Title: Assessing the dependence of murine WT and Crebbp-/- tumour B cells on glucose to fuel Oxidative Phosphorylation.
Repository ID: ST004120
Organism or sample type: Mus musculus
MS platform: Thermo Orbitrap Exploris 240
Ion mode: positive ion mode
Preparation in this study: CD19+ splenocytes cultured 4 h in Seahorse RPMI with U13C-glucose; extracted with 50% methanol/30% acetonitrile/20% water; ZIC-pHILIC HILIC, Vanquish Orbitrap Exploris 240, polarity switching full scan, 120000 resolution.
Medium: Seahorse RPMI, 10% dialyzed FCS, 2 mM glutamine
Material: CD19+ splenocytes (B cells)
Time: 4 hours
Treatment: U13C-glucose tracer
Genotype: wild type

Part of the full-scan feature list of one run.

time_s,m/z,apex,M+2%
3,100.076,5.3e6,-
9,161.107,2.4e6,-
12,234.077,3.1e6,-
14,100.076,5.5e6,-
15,85.076,1.2e6,-
15,98.071,1.2e6,-
18,161.107,2.3e6,-
18,112.087,1.3e6,-
21,104.071,2.1e6,-
25,161.107,2.3e6,-
29,100.076,5.5e6,-
29,112.087,1.3e6,-
31,214.091,1.3e6,-
32,175.123,1.3e6,-
37,234.077,3.4e6,-
37,214.091,1.3e6,-
38,100.076,5.5e6,-
38,104.071,2.3e6,-
39,161.107,2.3e6,-
41,112.087,1.3e6,-
45,100.076,5.5e6,-
47,234.077,3.5e6,-
47,161.107,2.3e6,-
50,85.076,1.5e6,-
50,202.078,1.3e6,-
51,234.077,3.4e6,-
56,161.107,2.3e6,-
57,234.077,3.4e6,-
59,175.123,1.3e6,-
61,161.107,2.4e6,-
63,85.076,1.1e6,-
64,202.078,1.4e6,-
66,234.077,3.6e6,-
66,104.071,2.5e6,-
66,214.091,1.6e6,-
67,112.087,1.4e6,-
70,214.091,2.1e6,-
70,194.085,1.5e6,-
72,836.544,4.3e6,26
72,812.544,2.5e6,-
72,788.544,2.5e6,23
72,161.107,2.3e6,-
73,100.076,5.5e6,-
74,72.704,1.3e6,-
75,654.332,2.7e7,8
75,621.311,3.2e6,8
75,764.523,2.6e6,-
75,792.555,2.4e6,-
75,750.545,2.0e6,-
75,536.166,1.1e6,-
76,638.337,1.7e7,8
76,768.555,7.4e6,11
76,748.528,5.7e6,-
76,724.528,4.2e6,12
76,637.306,2.9e6,10
76,752.560,1.9e6,-
76,391.284,1.3e6,-
76,776.560,1.1e6,-
77,740.523,3.3e6,-
77,531.274,2.2e6,-
77,766.539,2.1e6,-
77,774.544,1.1e6,-
79,808.586,1.1e7,-
79,806.570,6.5e6,-
79,834.602,2.9e6,-
79,818.607,2.1e6,-
79,744.555,1.8e6,-
79,832.586,1.6e6,-
79,384.772,1.5e6,-
79,836.617,1.4e6,-
79,716.523,1.2e6,-
80,758.570,3.8e7,-
80,782.570,3.6e7,-
80,732.554,1.6e7,-
80,810.602,1.5e7,13
80,784.586,1.2e7,-
80,742.637,8.2e6,12
80,787.606,6.0e6,-
80,548.301,4.5e6,-
80,768.590,3.7e6,-
80,737.580,3.4e6,11
80,735.570,3.0e6,-
80,780.554,2.6e6,-
80,741.640,2.0e6,-
80,84.286,1.9e6,-
80,86.952,1.8e6,-
80,730.539,1.8e6,-
80,770.607,1.8e6,-
80,450.379,1.6e6,-
80,793.558,1.3e6,-
81,794.606,8.9e6,14
81,756.554,2.8e6,-
81,792.591,2.4e6,-
81,84.510,1.0e6,-
81,706.539,4.9e6,10
81,373.295,1.1e6,-
82,760.586,2.1e7,13
82,786.602,1.3e7,-
82,746.607,8.2e6,12
82,734.571,8.0e6,-
82,713.609,6.9e6,-
82,685.578,6.4e6,-
82,763.596,5.1e6,10
82,744.591,3.0e6,-
82,422.348,2.8e6,-
82,390.322,2.8e6,-
82,281.138,2.5e6,-
82,718.576,2.0e6,18
82,355.284,1.7e6,-
83,432.238,8.2e7,4
83,415.212,6.5e7,4
84,714.606,2.7e7,12
84,703.575,6.1e6,18
84,811.669,1.5e6,-
84,770.501,1.5e6,15
84,76.286,1.4e6,-
84,788.612,1.3e6,-
84,79.401,1.3e6,-
84,119.085,1.2e6,-
85,686.574,2.6e7,11
85,202.078,2.7e6,-
85,348.311,1.1e6,-
86,331.284,1.4e6,-
89,524.371,4.4e7,5
89,522.356,3.5e6,-
89,510.356,3.0e6,-
89,813.685,1.4e6,-
90,400.342,1.1e7,4
91,496.340,5.5e7,4
92,372.311,4.4e6,-
92,482.361,1.2e6,-
92,482.324,1.2e6,-
93,344.280,1.5e6,-
93,165.112,1.1e6,-
94,114.091,4.6e6,-
94,239.139,2.5e6,-
94,228.123,1.2e6,-
95,104.071,6.7e6,-
95,185.097,3.8e6,-
95,192.159,1.3e6,-
95,260.186,1.1e6,-
96,95.061,1.2e6,-
97,171.113,1.5e7,-
97,234.077,9.6e6,-
98,214.091,5.5e6,-
98,194.118,3.0e6,-
98,220.118,1.3e6,34
98,118.086,1.2e6,-
98,186.124,1.1e6,-
99,194.085,3.0e6,-
99,190.107,1.4e6,-
101,104.071,8.8e6,-
102,212.095,1.2e8,5
102,118.086,1.2e6,-
103,250.051,1.4e6,-
104,234.077,1.4e7,1
104,112.087,2.6e6,-
104,656.253,1.4e6,11
104,369.352,1.2e6,-
105,95.061,1.9e6,-
105,172.097,1.2e6,-
107,112.087,2.4e6,-
107,315.159,1.3e6,4
108,445.165,4.3e6,8
108,423.183,2.6e6,3
115,496.340,2.6e6,4
115,185.128,1.7e6,-
116,100.076,5.2e6,-
121,100.076,5.1e6,-
133,100.076,5.2e6,-
134,118.086,1.3e6,-
141,100.076,5.8e6,-
144,122.097,2.6e6,-
144,85.076,2.0e6,-
146,100.076,5.8e6,-
148,85.076,2.0e6,-
150,103.087,1.1e6,-
151,98.071,2.7e6,-
151,124.087,1.7e6,2
154,164.143,1.9e6,-
155,161.107,1.4e7,1
155,147.092,8.1e6,-
155,100.076,6.7e6,-
155,175.123,5.0e6,-
155,122.097,4.5e6,1
155,108.081,2.2e6,-
155,136.112,2.1e6,-
155,150.128,1.7e6,-
155,400.244,1.5e6,-
156,496.340,5.1e7,4
156,524.371,3.7e7,4
156,400.342,5.6e6,3
156,302.305,3.6e6,-
156,510.356,2.9e6,-
156,522.356,2.9e6,-
156,372.311,2.6e6,-
156,151.097,1.7e6,-
156,482.324,1.6e6,-
156,303.309,1.4e6,-
156,482.361,1.3e6,-
157,123.055,1.2e7,-
157,185.097,9.0e6,-
157,239.139,6.1e6,-
157,228.123,3.2e6,-
157,96.045,2.5e6,-
157,260.186,2.1e6,-
157,326.378,1.9e6,-
157,262.144,1.3e6,-
157,187.108,1.2e6,-
158,171.113,4.2e6,-
158,112.087,1.4e6,-
158,188.092,1.4e6,-
160,100.076,5.2e6,-
160,104.071,3.6e6,-
162,112.087,1.7e6,-
162,170.081,1.4e6,-
164,95.061,1.2e6,-
165,234.077,3.0e6,-
168,445.165,1.2e6,-
170,112.087,1.7e6,-
175,104.071,3.4e6,-
175,234.077,3.2e6,-
176,232.154,1.3e6,-
177,100.076,5.2e6,-
177,220.118,1.5e6,-
178,161.107,2.4e6,-
181,85.076,1.0e6,-
183,95.061,1.0e6,-
184,104.071,3.7e6,-
187,268.104,3.1e6,4
187,161.107,2.5e6,-
188,100.076,5.6e6,-
188,104.071,3.0e6,-
188,479.192,1.2e6,7
190,100.076,5.3e6,-
192,161.107,2.5e6,-
196,234.077,2.7e6,-
196,214.091,1.6e6,-
198,204.123,2.9e6,-
198,161.107,2.5e6,-
201,104.071,3.5e6,-
202,202.078,1.3e6,-
203,100.076,5.3e6,-
204,234.077,2.6e6,-
206,100.076,5.8e6,-
206,204.123,3.8e6,-
206,104.071,3.5e6,-
206,214.091,1.6e6,-
208,85.076,1.5e6,-
209,234.077,2.6e6,-
211,161.107,2.6e6,-
211,214.091,1.7e6,-
212,218.139,1.5e6,2
214,100.076,5.8e6,-
215,204.123,4.2e6,-
215,202.078,1.4e6,-
218,214.091,1.6e6,-
219,204.123,4.2e6,-
219,171.113,3.6e6,-
219,166.086,1.8e6,-
223,161.107,2.6e6,-
231,161.107,2.6e6,-
233,147.092,1.0e6,-
235,204.123,4.4e6,-
237,100.076,5.5e6,-
237,137.046,1.5e6,-
240,161.107,2.6e6,-
240,214.091,1.6e6,-
241,204.123,6.6e6,-
241,239.106,1.3e7,4
241,450.194,3.3e6,8
242,112.087,1.3e6,-
242,261.088,1.3e6,5
245,100.076,5.6e6,-
248,161.107,2.6e6,-
249,234.077,2.1e6,-
251,104.071,3.8e6,-
254,214.091,1.7e6,-
259,212.095,3.7e7,-
259,132.102,3.6e6,-
259,234.077,2.3e6,-
262,85.076,1.6e6,-
266,104.071,3.9e6,-
269,100.076,5.7e6,-
270,85.076,1.6e6,-
271,204.123,5.7e7,1
271,100.076,5.8e6,-
272,161.107,2.6e6,-
273,118.086,2.9e6,-
275,104.071,4.0e6,-
275,202.078,1.4e6,-
275,95.061,1.2e6,-
279,214.091,1.6e6,-
280,118.086,5.7e6,-
283,132.102,3.8e6,-
283,85.076,1.6e6,-
283,214.091,1.6e6,-
285,104.071,3.7e6,-
285,161.107,2.4e6,-
292,161.107,2.4e6,-
293,104.071,4.1e6,-
295,150.058,1.3e6,-
299,212.095,3.6e7,-
299,171.113,4.2e6,-
299,234.077,2.4e6,-
300,248.149,1.9e6,-
303,95.061,1.1e6,-
305,104.071,5.0e6,-
305,214.091,1.8e6,-
306,202.078,1.3e6,-
307,234.077,2.6e6,-
309,212.095,4.3e7,-
309,171.113,4.7e6,-
309,112.087,1.8e6,-
309,204.123,1.6e6,-
311,104.071,4.7e6,-
314,104.071,4.7e6,-
314,214.091,1.8e6,-
316,112.087,1.7e6,-
316,85.076,1.6e6,-
316,98.071,1.3e6,-
318,171.113,5.3e6,-
318,95.061,1.1e6,-
318,204.123,1.1e6,-
325,234.077,2.9e6,-
325,112.087,1.6e6,-
326,100.076,5.5e6,-
326,104.071,4.9e6,-
326,214.091,2.0e6,-
326,202.078,1.4e6,-
328,126.137,1.7e6,-
328,161.107,1.8e6,-
329,234.077,3.0e6,-
330,212.095,5.0e7,-
333,104.071,4.6e6,-
333,95.061,1.2e6,-
334,100.076,5.3e6,-
334,214.091,2.4e6,-
335,126.137,7.6e6,-
338,80.131,2.9e6,-
338,161.107,1.8e6,-
340,126.137,2.3e7,-
340,194.118,1.1e6,-
342,80.131,5.3e6,-
343,80.131,7.9e6,-
343,126.136,3.9e7,-
343,171.113,6.5e6,1
343,104.071,4.9e6,-
343,112.087,2.1e6,-
343,118.086,2.1e6,-
343,95.061,1.6e6,-
343,204.123,1.1e6,-
344,100.076,5.4e6,-
344,234.077,3.3e6,-
344,194.118,1.1e6,-
345,125.130,1.4e6,15
346,103.087,1.2e6,-
347,126.137,5.6e7,1
348,212.095,8.6e7,-
348,80.131,1.1e7,-
348,214.091,3.9e6,-
348,194.085,2.6e6,5
348,202.078,1.6e6,-
352,100.076,5.1e6,-
352,116.071,3.2e6,-
352,212.099,1.1e6,-
353,112.087,2.0e6,-
354,104.071,4.5e6,-
354,161.107,1.7e6,-
355,100.076,5.3e6,-
357,116.071,1.3e7,-
360,116.071,3.4e7,-
365,116.071,4.0e7,1
365,327.159,3.7e6,5
365,161.107,1.4e6,-
369,85.076,1.0e6,-
371,194.118,1.2e6,-
372,171.113,5.4e6,-
372,423.183,2.9e6,2
372,445.165,1.4e6,-
374,194.085,1.3e6,-
378,161.107,1.3e6,-
382,212.095,5.8e7,-
383,182.081,1.1e6,-
384,194.118,1.4e6,-
389,194.118,1.5e6,-
391,162.112,8.4e6,1
391,100.076,5.4e6,-
391,179.041,1.1e6,-
393,160.133,1.3e6,-
394,161.107,1.3e6,-
396,177.043,1.6e6,-
396,160.133,1.5e6,-
396,711.070,9.0e6,-
396,709.073,4.5e6,-
396,338.050,2.3e6,-
396,179.041,1.6e6,-
396,707.076,1.1e6,-
397,713.067,1.1e7,80
397,717.061,5.1e6,40
